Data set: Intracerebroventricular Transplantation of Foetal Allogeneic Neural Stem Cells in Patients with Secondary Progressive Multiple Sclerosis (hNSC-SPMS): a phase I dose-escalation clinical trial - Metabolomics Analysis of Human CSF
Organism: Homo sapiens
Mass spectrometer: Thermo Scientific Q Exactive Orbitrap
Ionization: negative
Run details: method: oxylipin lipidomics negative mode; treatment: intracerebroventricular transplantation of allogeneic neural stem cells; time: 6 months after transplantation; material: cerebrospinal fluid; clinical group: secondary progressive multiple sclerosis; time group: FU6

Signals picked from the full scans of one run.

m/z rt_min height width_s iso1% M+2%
223.120 3.65 2.5e4 5 - -
187.097 3.65 1.1e5 24 - -
532.038 3.65 7.2e4 2 - -
150.988 3.65 5.2e4 3 - -
287.062 3.65 5.2e4 2 - -
150.012 3.65 5.0e4 4 - -
211.046 3.65 2.2e4 14 - -
167.019 3.66 1.5e5 3 - -
286.065 3.66 6.2e4 2 - -
225.113 3.66 5.4e4 3 - -
251.129 3.66 2.7e4 2 - -
239.128 3.66 2.2e5 3 - -
118.926 3.66 5.1e4 4 - -
307.117 3.66 2.9e4 2 - -
193.086 3.66 2.5e4 4 - -
309.171 3.68 4.1e4 2 - -
269.131 3.69 7.2e4 4 22 -
222.678 3.70 1.1e5 2 - -
238.671 3.70 5.6e4 6 - -
451.022 3.70 4.6e4 2 - -
407.280 3.70 2.9e4 2 - -
223.376 3.71 1.6e5 4 - -
343.212 3.71 2.1e4 3 - -
222.684 3.71 9.0e4 3 - -
501.205 3.71 4.7e4 8 35 31
238.677 3.71 4.2e4 5 - -
346.177 3.72 3.2e4 1 - -
329.233 3.73 1.7e5 3 20 -
411.158 3.73 5.5e4 35 28 -
423.193 3.73 2.5e4 20 - -
301.023 3.73 2.9e5 2 - -
315.137 3.73 1.2e5 2 18 -
301.006 3.73 9.5e4 3 - -
145.086 3.73 5.8e4 31 - -
658.135 3.73 4.6e4 1 - -
345.228 3.73 4.3e4 2 - -
517.244 3.73 4.0e4 2 - -
249.153 3.73 2.9e4 12 - -
513.122 3.73 2.7e4 2 - -
557.087 3.73 2.6e4 1 - -
302.005 3.73 2.4e4 3 - -
318.037 3.73 2.4e4 7 - -
397.221 3.73 2.2e4 3 - -
697.469 3.73 2.1e4 1 - -
357.014 3.74 3.0e5 2 21 14
375.025 3.74 3.0e5 3 28 16
115.919 3.74 2.9e5 35 - -
255.233 3.74 2.2e5 4 19 -
367.029 3.74 2.1e5 2 26 44
503.229 3.74 1.5e5 2 23 -
558.119 3.74 1.4e5 3 29 -
241.002 3.74 1.4e5 2 - -
282.995 3.74 1.2e5 2 - -
259.013 3.74 9.5e4 2 - -
421.084 3.74 7.7e4 2 - -
323.220 3.74 6.7e4 3 - -
573.365 3.74 5.7e4 3 42 -
458.186 3.74 5.7e4 2 - -
669.438 3.74 5.6e4 2 51 -
284.974 3.74 5.1e4 2 - -
118.926 3.74 5.0e4 15 - -
554.125 3.74 4.8e4 2 - -
316.057 3.74 4.2e4 2 - -
562.126 3.74 3.8e4 1 - -
559.088 3.74 3.6e4 2 - -
241.217 3.74 3.1e4 4 - -
302.023 3.74 2.9e4 3 - -
553.088 3.74 2.5e4 2 - -
522.083 3.74 2.4e4 3 - -
435.099 3.74 2.4e4 2 - -
671.100 3.74 2.2e4 12 - -
176.082 3.74 2.1e4 33 - -
507.031 3.74 2.0e4 4 - -
283.110 3.74 1.8e5 2 18 -
315.058 3.74 1.5e5 3 - -
351.034 3.74 9.4e4 4 - -
227.165 3.74 8.7e4 10 24 -
243.018 3.74 7.6e4 2 - -
283.264 3.74 5.3e4 20 - -
405.089 3.74 5.1e4 3 - -
208.975 3.74 4.5e4 3 - -
353.031 3.74 4.2e4 4 - -
311.063 3.74 4.2e4 3 - -
225.360 3.74 4.1e4 2 - -
220.146 3.74 4.1e4 2 - -
361.063 3.74 3.4e4 2 - -
317.055 3.74 2.7e4 3 - -
351.134 3.74 2.1e4 1 - -
173.045 3.74 2.1e4 17 - -
236.105 3.75 2.4e5 2 11 -
221.154 3.75 1.6e5 2 16 -
361.163 3.75 1.3e5 2 17 -
283.994 3.75 2.4e4 2 - -
101.023 3.75 2.3e4 22 - -
309.084 3.76 4.7e4 5 - -
695.300 3.76 4.3e4 2 - -
209.154 3.76 2.7e4 16 - -
431.229 3.76 2.4e4 2 - -
341.159 3.76 2.0e4 2 - -
237.044 3.77 7.7e4 3 - -
239.165 3.77 2.2e4 11 - -
257.176 3.77 2.2e5 3 16 -
467.265 3.77 8.9e4 1 - -
253.075 3.77 5.1e4 3 - -
116.920 3.77 4.4e4 34 - -
279.158 3.77 3.2e4 3 - -
331.249 3.77 2.6e4 5 - -
445.296 3.78 4.4e4 3 34 -
315.181 3.78 4.0e4 3 - -
393.228 3.78 4.0e4 2 - -
127.039 3.79 2.3e4 5 - -
343.213 3.80 9.4e4 2 - -
431.220 3.80 5.9e4 2 - -
237.116 3.80 2.0e4 2 - -
341.233 3.81 2.5e4 5 - -
201.940 3.81 2.1e4 32 - -
216.853 3.81 2.0e4 13 - -
285.134 3.82 1.4e5 2 15 -
211.061 3.82 3.4e4 2 - -
221.118 3.82 2.1e4 19 - -
222.680 3.83 6.7e4 3 - -
223.374 3.83 5.8e4 3 - -
327.164 3.83 2.0e4 3 - -
377.021 3.83 5.1e4 2 - -
315.137 3.83 2.9e4 2 - -
411.001 3.83 2.8e4 3 - -
439.153 3.83 2.8e4 21 - -
243.196 3.84 1.0e5 3 15 -
425.053 3.84 7.6e4 2 27 49
365.034 3.84 4.9e4 2 - -
431.033 3.85 2.6e5 2 35 19
150.988 3.85 1.7e5 2 - -
483.998 3.85 1.5e5 3 30 -
137.026 3.85 1.0e5 3 - -
275.037 3.85 8.7e4 3 - -
211.046 3.85 6.8e4 2 - -
387.988 3.85 5.5e4 3 - -
323.184 3.85 5.3e4 3 - -
289.059 3.85 5.1e4 2 - -
285.567 3.85 4.9e4 3 - -
284.562 3.85 4.6e4 2 - -
449.043 3.85 4.3e4 3 44 27
329.092 3.85 4.2e4 3 - -
353.041 3.85 3.4e4 2 - -
624.050 3.85 3.0e4 3 49 -
157.122 3.85 3.0e4 3 - -
380.949 3.85 2.8e4 3 - -
761.356 3.85 2.5e4 5 62 -
168.998 3.85 2.3e4 1 - -
195.014 3.86 2.4e5 2 - -
168.019 3.86 2.4e5 2 8 -
209.067 3.86 2.3e5 3 - -
384.990 3.86 7.0e4 3 - -
382.949 3.86 5.7e4 2 - -
381.950 3.86 5.0e4 2 - -
378.951 3.86 4.4e4 2 - -
277.033 3.86 4.2e4 3 - -
383.950 3.86 4.0e4 3 - -
495.264 3.86 3.3e4 1 - -
495.299 3.86 3.1e4 2 - -
213.025 3.86 2.7e4 3 - -
196.014 3.86 2.5e4 2 - -
243.035 3.86 2.2e4 9 - -
384.950 3.86 6.8e4 3 28 45
433.012 3.86 3.3e4 5 - -
243.018 3.86 3.3e4 3 - -
210.066 3.86 2.2e4 1 - -
223.134 3.86 2.1e4 2 - -
316.057 3.87 3.0e5 3 - -
317.054 3.87 2.2e5 3 - -
351.035 3.87 8.7e4 3 - -
267.124 3.87 4.9e4 2 - -
318.054 3.87 3.1e4 2 - -
253.181 3.87 2.2e4 4 - -
222.684 3.87 2.1e4 3 - -
405.089 3.87 2.0e4 1 - -
353.031 3.88 4.0e4 3 - -
311.223 3.88 2.5e4 19 - -
444.040 3.88 2.2e4 4 - -
447.064 3.88 1.7e5 6 35 25
197.154 3.88 4.0e4 4 - -
273.171 3.88 3.9e4 4 - -
501.052 3.88 3.4e4 5 - -
503.048 3.88 2.3e4 5 - -
241.144 3.89 9.1e4 5 - -
377.258 3.89 3.8e4 2 - -
573.365 3.89 2.2e4 3 - -
585.286 3.89 2.1e4 3 - -
375.025 3.89 2.9e5 3 27 17
386.291 3.89 3.9e4 2 - -
393.105 3.89 2.6e4 8 - -
357.014 3.90 2.9e5 3 24 18
431.184 3.90 2.3e5 2 22 -
211.061 3.90 8.9e4 2 - -
311.063 3.90 6.2e4 2 - -
411.001 3.90 2.6e4 3 - -
421.157 3.90 2.1e4 2 - -
285.134 3.91 8.5e4 3 - -
302.005 3.91 2.4e5 2 - -
303.002 3.91 1.9e5 2 - -
